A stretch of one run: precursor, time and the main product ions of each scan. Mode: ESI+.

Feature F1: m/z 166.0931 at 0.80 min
```text
120.0849;100%
103.0586;73%
105.0494;11%
91.0589;7%
93.0749;7%
121.0883;5%
104.0617;5%
77.0441;4%
95.0535;4%
79.0593;4%
```

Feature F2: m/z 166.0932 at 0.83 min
```text
120.0849;100%
103.0588;76%
105.0493;13%
91.0591;7%
93.0746;7%
121.0880;6%
77.0437;5%
79.0596;5%
104.0614;4%
95.0539;4%
```

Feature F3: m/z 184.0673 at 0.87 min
```text
148.0430;100%
113.9675;19%
166.0533;18%
97.9720;16%
174.9896;9%
91.0574;9%
118.9473;7%
149.0455;5%
109.0301;5%
138.0590;5%
120.0487;5%
108.0507;5%
150.0606;5%
123.0474;4%
158.9783;4%
136.0804;4%
95.0574;4%
126.0598;4%
138.9673;4%
92.0547;4%
136.9554;3%
131.9779;3%
176.9841;3%
```

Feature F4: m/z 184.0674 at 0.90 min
```text
148.0431;100%
113.9676;29%
97.9730;24%
166.0561;21%
91.0589;18%
176.9839;11%
174.9913;11%
131.9772;10%
110.0654;9%
118.9460;9%
150.0575;7%
108.0484;7%
116.9763;7%
94.0692;7%
109.0339;7%
136.9571;7%
138.0564;6%
136.0787;6%
84.9651;5%
105.0482;5%
95.0640;5%
149.0451;5%
122.9731;5%
119.0553;4%
140.9667;4%
107.0536;4%
```

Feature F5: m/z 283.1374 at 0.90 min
```text
152.0602;100%
120.0849;23%
136.0793;13%
135.0333;10%
153.0635;9%
165.0587;7%
153.0434;6%
103.0582;6%
146.0643;5%
123.0488;5%
188.0775;4%
84.0876;3%
110.0745;3%
182.0828;3%
123.0962;3%
162.0605;3%
177.0574;3%
```

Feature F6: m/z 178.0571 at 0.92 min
```text
160.0794;100%
150.0584;52%
115.0577;25%
132.0847;24%
117.0610;18%
81.0390;15%
133.0558;14%
159.0733;14%
130.0691;13%
84.0865;13%
143.0761;13%
158.9735;12%
105.0733;12%
162.0591;11%
161.0836;11%
132.0490;10%
142.0697;10%
174.9861;7%
160.0543;7%
104.0544;7%
144.0488;7%
154.9432;7%
140.9634;7%
116.0584;6%
86.1028;6%
103.0582;5%
131.0786;5%
130.0900;5%
```

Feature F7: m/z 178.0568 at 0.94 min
```text
160.0800;100%
150.0591;56%
132.0842;32%
84.0854;31%
115.0583;31%
133.0580;23%
132.0494;19%
158.9743;18%
161.0821;17%
159.0701;15%
142.0692;14%
117.0601;14%
130.0708;11%
143.0755;11%
162.0591;11%
104.0559;10%
174.9876;10%
103.0574;9%
116.0564;9%
152.9560;7%
141.0574;7%
130.0892;6%
81.0405;6%
136.0413;6%
146.0672;6%
160.0420;6%
170.9657;5%
106.0349;5%
```

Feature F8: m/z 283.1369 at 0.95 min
```text
120.0854;100%
152.0605;82%
188.0742;49%
146.0639;48%
136.0797;42%
123.0966;16%
103.0583;14%
135.0339;14%
123.0484;14%
84.0858;13%
165.0578;13%
130.0679;12%
118.0697;12%
144.0837;12%
182.0848;11%
132.0850;10%
110.0775;10%
263.9078;9%
177.0591;9%
159.0966;8%
153.0469;8%
162.0622;8%
110.0391;7%
119.0531;6%
130.0930;6%
142.0842;6%
148.0471;5%
147.0459;5%
```

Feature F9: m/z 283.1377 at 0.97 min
```text
120.0847;100%
146.0636;66%
152.0605;59%
188.0742;52%
136.0798;51%
165.0587;24%
144.0828;18%
130.0685;16%
118.0688;15%
153.0440;15%
110.0774;13%
103.0577;12%
123.0489;10%
143.0771;10%
123.0987;9%
121.0868;9%
263.9062;9%
145.0318;8%
84.0858;8%
159.0952;8%
132.0862;8%
157.0775;8%
182.0830;8%
119.0514;7%
135.0931;7%
147.0469;6%
238.0079;6%
224.0347;6%
```

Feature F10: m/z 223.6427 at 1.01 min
```text
162.0586;100%
134.0644;27%
116.0530;19%
144.0484;16%
84.0863;15%
163.0626;10%
164.0397;8%
132.0851;8%
174.9914;7%
130.0699;7%
110.0748;6%
135.0696;5%
107.0549;4%
129.1059;4%
136.0430;4%
148.0440;4%
160.0438;4%
145.0496;3%
106.0693;3%
86.1014;3%
```

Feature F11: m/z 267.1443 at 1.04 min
```text
120.0851;100%
152.0601;84%
137.0489;23%
130.0901;12%
84.0861;11%
135.0338;11%
121.0890;10%
103.0572;8%
120.0497;8%
153.0497;7%
165.0598;7%
147.1186;7%
234.9589;7%
110.0741;6%
136.0670;6%
129.1061;6%
123.0480;6%
84.0500;6%
86.1006;6%
150.0575;6%
102.0590;5%
175.1205;5%
198.0150;5%
```

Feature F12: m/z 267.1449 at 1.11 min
```text
120.0847;100%
152.0606;25%
103.0574;20%
121.0881;12%
84.0867;10%
137.0495;10%
136.0811;10%
129.1082;9%
121.0678;9%
110.0786;8%
123.0492;8%
131.0083;8%
177.0100;8%
130.0915;7%
86.1032;7%
166.0900;7%
178.0631;7%
84.9662;6%
120.0458;5%
84.0523;5%
```

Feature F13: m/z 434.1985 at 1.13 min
```text
169.1010;100%
201.0733;91%
127.0910;55%
392.1798;44%
323.1584;40%
306.1337;30%
375.1554;27%
289.1711;25%
257.2010;25%
374.1707;21%
240.1746;21%
272.1457;19%
416.1846;18%
159.0629;18%
324.1616;18%
151.0907;17%
170.1015;16%
393.1805;16%
112.1159;15%
235.0567;14%
347.1581;14%
202.0737;14%
228.0206;14%
84.0848;14%
417.1686;14%
246.1299;13%
183.1164;13%
246.0315;13%
```

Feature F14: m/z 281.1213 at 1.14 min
```text
120.0845;100%
235.1842;24%
136.0785;14%
146.0635;10%
151.1275;10%
123.0972;9%
103.0579;7%
165.0596;7%
70.0713;7%
236.1846;6%
203.9406;6%
84.0875;6%
177.0598;5%
152.0579;5%
219.1891;5%
129.1078;4%
86.1023;4%
121.0742;4%
147.0427;4%
230.9356;4%
150.0805;4%
107.0543;4%
169.9320;4%
91.0589;4%
185.0205;4%
110.0748;3%
```

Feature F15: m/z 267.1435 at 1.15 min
```text
120.0844;100%
120.0484;19%
123.0480;17%
103.0582;13%
152.0616;13%
84.0861;8%
175.1239;8%
136.0794;8%
121.0883;7%
130.0899;7%
135.0336;7%
137.1123;6%
148.0786;5%
110.0768;5%
149.0171;5%
84.0498;5%
218.9604;5%
```

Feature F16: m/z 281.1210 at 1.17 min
```text
120.0852;100%
136.0791;15%
235.1836;15%
151.1255;9%
84.0844;7%
263.9050;7%
146.0632;7%
103.0587;7%
70.0720;6%
150.0811;6%
119.0546;5%
147.1179;5%
162.0999;5%
219.1862;5%
121.0891;4%
110.0770;4%
123.0954;4%
130.0909;3%
177.0567;3%
129.1072;3%
136.0374;3%
```

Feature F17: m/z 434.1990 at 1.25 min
```text
169.1012;100%
201.0722;71%
392.1804;53%
323.1607;38%
127.0900;34%
416.1804;34%
289.1723;32%
272.1450;26%
257.2001;22%
306.1336;20%
374.1709;19%
417.1657;18%
159.0614;17%
240.1739;16%
183.1196;16%
347.1612;15%
235.0579;14%
393.1864;13%
170.1031;13%
112.0434;12%
112.1159;12%
72.0876;11%
246.0311;11%
239.1891;11%
202.0750;11%
375.1626;10%
151.0918;10%
215.0880;10%
```

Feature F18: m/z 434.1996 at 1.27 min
```text
169.1005;100%
201.0724;73%
323.1606;38%
127.0903;37%
392.1792;35%
416.1799;24%
235.0603;22%
257.2008;19%
272.1463;18%
289.1753;17%
159.0633;16%
304.1194;15%
306.1313;14%
374.1683;14%
151.0911;12%
170.1037;11%
72.0860;11%
240.1769;10%
417.1647;9%
183.1159;9%
112.1174;9%
112.0423;8%
215.0854;8%
266.1018;8%
347.1591;8%
203.0900;8%
218.0969;7%
202.0741;7%
```

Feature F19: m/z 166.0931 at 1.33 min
```text
120.0845;100%
103.0586;64%
84.9644;39%
93.0756;13%
133.9841;12%
105.0502;9%
142.9886;9%
95.0513;9%
121.0875;9%
91.0592;9%
102.9736;8%
124.9781;5%
124.0905;4%
79.0596;4%
107.0529;4%
135.9804;4%
77.0439;4%
```

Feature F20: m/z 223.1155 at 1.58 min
```text
120.0851;100%
130.0688;29%
132.0856;19%
103.0589;16%
174.9903;11%
143.0769;10%
121.0898;9%
107.0537;9%
146.0633;8%
134.0652;7%
186.0926;7%
119.0749;5%
170.0638;5%
159.0942;5%
176.9862;5%
97.9754;5%
```

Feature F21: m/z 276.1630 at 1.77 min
```text
234.9545;100%
132.1055;24%
86.1011;21%
252.9662;19%
143.1229;15%
198.9335;13%
216.9447;11%
235.9570;9%
213.9288;8%
110.0756;7%
157.1366;7%
217.9441;7%
230.9433;7%
119.0532;6%
169.9363;6%
84.0858;5%
236.9539;5%
```

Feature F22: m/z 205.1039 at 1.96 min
```text
146.0639;100%
118.0697;94%
144.0840;47%
143.0766;39%
132.0847;33%
142.0701;21%
188.0752;20%
130.0687;20%
174.9889;20%
170.0634;19%
159.0959;19%
115.0558;14%
162.0600;12%
117.0626;12%
91.0593;10%
119.0729;8%
147.0667;7%
156.9783;7%
138.9678;7%
155.0651;6%
184.9720;5%
144.0485;5%
103.0611;4%
171.0684;4%
107.0532;3%
120.0844;3%
128.0551;3%
133.0870;3%
```

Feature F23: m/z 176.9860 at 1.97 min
```text
176.9849;100%
158.9732;30%
174.9792;29%
156.9754;15%
134.9466;12%
138.9672;11%
131.0077;9%
152.9570;9%
140.9633;8%
84.9653;8%
170.9692;7%
88.9572;7%
122.9525;6%
98.9816;6%
```

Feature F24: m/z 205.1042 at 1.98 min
```text
146.0638;100%
118.0694;100%
144.0848;40%
143.0763;32%
132.0847;28%
142.0690;21%
130.0694;20%
188.0732;17%
115.0591;16%
170.0638;15%
159.0957;15%
117.0625;14%
119.0730;7%
174.9894;6%
147.0676;6%
91.0589;5%
145.0885;5%
156.9770;4%
162.0579;4%
144.0479;4%
155.0642;4%
138.9708;4%
```

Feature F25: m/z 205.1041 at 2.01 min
```text
118.0694;100%
146.0641;92%
143.0771;47%
144.0841;44%
132.0849;32%
142.0688;20%
130.0700;20%
170.0632;19%
115.0576;18%
188.0743;17%
159.0959;16%
117.0622;13%
91.0599;7%
147.0678;7%
174.9895;6%
145.0890;5%
119.0729;4%
144.0486;4%
156.9798;4%
155.0662;4%
133.0881;3%
162.0597;3%
189.0766;3%
```

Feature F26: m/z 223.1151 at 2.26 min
```text
120.0851;100%
186.0939;23%
108.0721;20%
103.0602;18%
185.0828;14%
166.0894;11%
84.0846;11%
130.0889;9%
174.9880;8%
107.0584;7%
121.0885;7%
176.9841;6%
110.0741;6%
```

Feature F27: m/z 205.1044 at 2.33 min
```text
118.0692;100%
146.0639;88%
143.0768;44%
144.0847;41%
132.0846;30%
142.0689;23%
115.0585;21%
170.0634;17%
130.0692;17%
188.0747;15%
117.0626;14%
159.0954;13%
91.0593;8%
155.0643;6%
147.0672;6%
119.0726;5%
```

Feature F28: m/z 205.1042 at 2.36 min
```text
146.0642;100%
118.0691;100%
143.0768;55%
144.0843;51%
132.0846;29%
142.0693;27%
115.0585;22%
130.0689;20%
188.0737;17%
170.0636;17%
159.0953;15%
117.0636;15%
155.0641;8%
91.0592;7%
147.0665;6%
119.0720;5%
145.0882;5%
160.0791;4%
```

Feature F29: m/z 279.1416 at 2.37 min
```text
136.0797;100%
118.0915;31%
100.0810;29%
116.0743;27%
119.0535;18%
70.0711;16%
123.0836;15%
120.0865;15%
91.0593;13%
137.0819;7%
144.0833;7%
80.0549;7%
129.1063;6%
86.0999;6%
169.9375;5%
110.0750;5%
156.0840;5%
166.0927;5%
236.9511;5%
277.1773;5%
235.9547;4%
120.0574;4%
249.0313;4%
130.0913;4%
175.1211;4%
84.0860;4%
129.0756;3%
203.9356;3%
```

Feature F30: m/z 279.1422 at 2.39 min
```text
136.0798;100%
119.0526;23%
100.0808;21%
118.0907;20%
116.0747;19%
91.0589;17%
120.0854;15%
123.0837;12%
137.0817;11%
130.0894;8%
70.0709;7%
129.1048;5%
86.1010;5%
84.0847;4%
203.9383;4%
183.9187;3%
110.0733;3%
234.9504;3%
```

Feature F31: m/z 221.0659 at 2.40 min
```text
186.0930;100%
185.0855;66%
108.0727;60%
107.0649;29%
120.0852;22%
221.0631;15%
159.0836;10%
130.0929;8%
170.0695;8%
187.0954;7%
169.0685;6%
176.9821;5%
136.9377;5%
```

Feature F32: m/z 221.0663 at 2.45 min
```text
186.0929;100%
185.0846;68%
108.0723;60%
120.0848;21%
107.0644;20%
84.0864;15%
169.0670;8%
147.1188;7%
146.0715;6%
86.0998;6%
170.0775;6%
187.0972;5%
136.9320;5%
159.0851;5%
129.1059;4%
176.9845;4%
```

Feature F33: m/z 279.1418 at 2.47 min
```text
136.0797;100%
116.0746;25%
119.0534;17%
91.0590;14%
137.0810;10%
70.0703;9%
120.0857;8%
100.0809;7%
123.0824;5%
130.0900;5%
86.1006;4%
129.1067;4%
147.1165;4%
110.0738;4%
117.0787;3%
84.0509;3%
118.0899;3%
166.0911;3%
```

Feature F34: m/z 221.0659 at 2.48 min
```text
186.0942;100%
185.0869;59%
108.0721;53%
107.0650;29%
170.0741;12%
159.0836;10%
169.0679;9%
187.0946;9%
84.0863;6%
120.0837;5%
110.0736;5%
109.0736;5%
70.0705;4%
158.0729;4%
176.9814;4%
```

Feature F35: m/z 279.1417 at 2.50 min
```text
136.0797;100%
116.0753;25%
119.0536;20%
91.0592;16%
70.0708;10%
137.0832;9%
120.0844;7%
130.0905;4%
84.0851;3%
86.1013;3%
```

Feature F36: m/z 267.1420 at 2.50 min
```text
120.0850;100%
166.0913;23%
74.0656;13%
121.0884;10%
84.0873;8%
158.0993;7%
175.1225;7%
136.0811;7%
110.0735;6%
70.0713;5%
129.1054;5%
91.0587;5%
130.0903;5%
146.0735;4%
107.0534;4%
86.0994;3%
96.0491;3%
175.0797;3%
```

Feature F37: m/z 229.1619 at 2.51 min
```text
86.1013;100%
116.0748;85%
70.0711;33%
72.0864;23%
110.0752;19%
175.1227;19%
84.0853;18%
130.0916;14%
158.0950;11%
136.0817;9%
147.1173;9%
130.0719;7%
129.1040;7%
156.0808;6%
174.9898;6%
117.0786;5%
87.1045;5%
```

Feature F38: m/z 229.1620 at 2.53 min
```text
116.0750;100%
86.1019;94%
70.0704;34%
72.0865;21%
110.0740;13%
175.1230;11%
130.0913;11%
84.0858;10%
158.0981;6%
117.0797;5%
69.0754;5%
120.0848;5%
87.1036;5%
136.0845;4%
109.0766;4%
156.0823;3%
71.0773;3%
129.1055;3%
182.1076;3%
119.0537;3%
```

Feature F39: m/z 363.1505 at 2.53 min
```text
304.0946;100%
278.1172;42%
260.1060;40%
86.0401;17%
305.0948;11%
86.1012;8%
110.0750;7%
111.0579;7%
232.1120;6%
143.1203;6%
261.1134;6%
144.0863;6%
136.0798;6%
279.1233;6%
167.1104;5%
84.0847;5%
205.1013;5%
276.1030;4%
176.0764;4%
304.0464;4%
141.0690;3%
121.1052;3%
233.0985;3%
130.0899;3%
```

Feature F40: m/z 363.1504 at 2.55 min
```text
304.0952;100%
278.1165;40%
260.1057;31%
305.0971;14%
86.0399;12%
232.1103;7%
150.0585;6%
205.0989;6%
279.1189;5%
110.0751;5%
261.1071;4%
86.1019;4%
120.0856;4%
129.1062;4%
141.0686;4%
113.0756;4%
136.0789;4%
130.0910;3%
84.0847;3%
```

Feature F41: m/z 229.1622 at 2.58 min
```text
116.0750;100%
86.1013;72%
70.0708;34%
72.0869;6%
175.1219;6%
69.0760;6%
110.0767;5%
84.0871;5%
117.0796;4%
```

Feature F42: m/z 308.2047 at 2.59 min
```text
137.1111;100%
264.2093;66%
221.1679;45%
266.1885;31%
84.0852;19%
262.1933;17%
129.1059;15%
130.0902;12%
86.1008;10%
120.0853;10%
220.1858;9%
138.1148;8%
147.1177;7%
222.1967;7%
265.2140;7%
70.0690;6%
110.0739;5%
166.0920;5%
146.0868;5%
136.0800;5%
123.0831;5%
205.1757;5%
175.1211;5%
164.1346;4%
290.1860;4%
218.1514;4%
267.1892;4%
130.0669;4%
```

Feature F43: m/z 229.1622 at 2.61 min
```text
116.0749;100%
86.1013;78%
70.0713;31%
69.0763;6%
117.0780;5%
72.0861;4%
84.0858;4%
110.0766;4%
```

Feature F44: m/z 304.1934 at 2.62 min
```text
100.0802;100%
86.1014;56%
145.1011;56%
102.0966;34%
84.0852;33%
132.1056;29%
130.0895;25%
137.1122;24%
125.0634;22%
123.1212;21%
147.1170;20%
74.0662;20%
129.1075;19%
136.0798;18%
146.0845;18%
72.0858;17%
110.0688;17%
233.1514;16%
264.2105;13%
185.1672;11%
221.1673;11%
203.1422;11%
101.0803;11%
120.0846;11%
197.1296;9%
263.9087;9%
83.0667;9%
82.0704;9%
```

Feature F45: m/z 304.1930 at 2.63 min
```text
100.0801;100%
145.1012;48%
86.1018;39%
132.1054;27%
72.0859;22%
137.1116;22%
125.0634;22%
84.0856;21%
102.0967;21%
74.0659;20%
146.0857;19%
136.0803;18%
110.0738;17%
129.1069;13%
85.0332;13%
264.2107;12%
120.0850;12%
101.0760;12%
130.0906;12%
123.1212;11%
233.1514;11%
169.1375;10%
203.1443;9%
173.0961;9%
156.0756;9%
147.1163;9%
143.0756;9%
162.0607;8%
```

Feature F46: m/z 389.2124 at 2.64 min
```text
212.1064;100%
84.0488;59%
167.0851;48%
129.0696;46%
102.0595;45%
86.1013;43%
195.0797;42%
132.1051;42%
213.0896;40%
197.1335;38%
243.1402;36%
240.1017;29%
371.1919;27%
83.0648;20%
84.0861;20%
241.0866;20%
129.1072;19%
130.0907;18%
158.0961;17%
100.0794;14%
130.0569;13%
187.1118;13%
201.1267;12%
187.0753;12%
120.0853;12%
387.2631;12%
101.0760;11%
159.0892;11%
```

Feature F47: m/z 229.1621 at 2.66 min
```text
116.0748;100%
86.1015;62%
72.0866;50%
70.0710;31%
84.0858;8%
117.0783;5%
130.0897;4%
69.0763;4%
110.0755;4%
```

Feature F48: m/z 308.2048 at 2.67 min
```text
137.1116;100%
264.2102;65%
221.1685;36%
266.1893;32%
262.1938;16%
220.1825;12%
138.1157;8%
86.1010;8%
222.1994;7%
265.2115;7%
84.0855;7%
110.0759;6%
222.1731;6%
130.0901;6%
246.1983;5%
290.1907;4%
129.1078;4%
150.1178;4%
128.1122;4%
267.1919;3%
147.1166;3%
205.1734;3%
100.0795;3%
```

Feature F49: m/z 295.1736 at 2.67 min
```text
86.1009;100%
136.0794;42%
130.0914;34%
137.0634;28%
84.0859;27%
147.1167;25%
120.0844;21%
165.0585;20%
129.1068;18%
69.0764;14%
236.1308;14%
187.1108;14%
72.0863;12%
70.0710;10%
119.0539;10%
123.0474;9%
159.0945;9%
201.1264;9%
182.0848;8%
233.0936;8%
147.0471;8%
262.1426;7%
107.0542;6%
132.0834;6%
130.0730;6%
84.0506;6%
175.1198;6%
121.0688;6%
```

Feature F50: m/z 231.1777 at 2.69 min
```text
116.0749;100%
72.0864;78%
86.1015;66%
70.0710;41%
132.1068;8%
84.0857;5%
117.0780;5%
73.0894;4%
69.0768;4%
130.0902;4%
```

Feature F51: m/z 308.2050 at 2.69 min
```text
137.1114;100%
264.2093;73%
221.1678;45%
266.1892;39%
262.1948;15%
265.2116;12%
220.1841;12%
222.1997;8%
138.1144;8%
84.0862;7%
205.1718;7%
222.1721;6%
290.1900;5%
267.1934;5%
130.0906;5%
86.1017;5%
246.1998;4%
110.0745;4%
129.1069;3%
163.1274;3%
```

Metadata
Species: Mus musculus
Mass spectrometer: impact
Preparation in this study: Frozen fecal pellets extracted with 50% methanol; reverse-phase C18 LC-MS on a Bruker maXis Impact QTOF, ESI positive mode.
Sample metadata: method: LC-MS C18 positive ESI, maXis Impact; infection phase: post; latitude and longitude as deposited: 32.84 N, 117.26 W; extract: 50% methanol; treatment: uninfected control; material: feces; time: day 49 post-infection; health: healthy
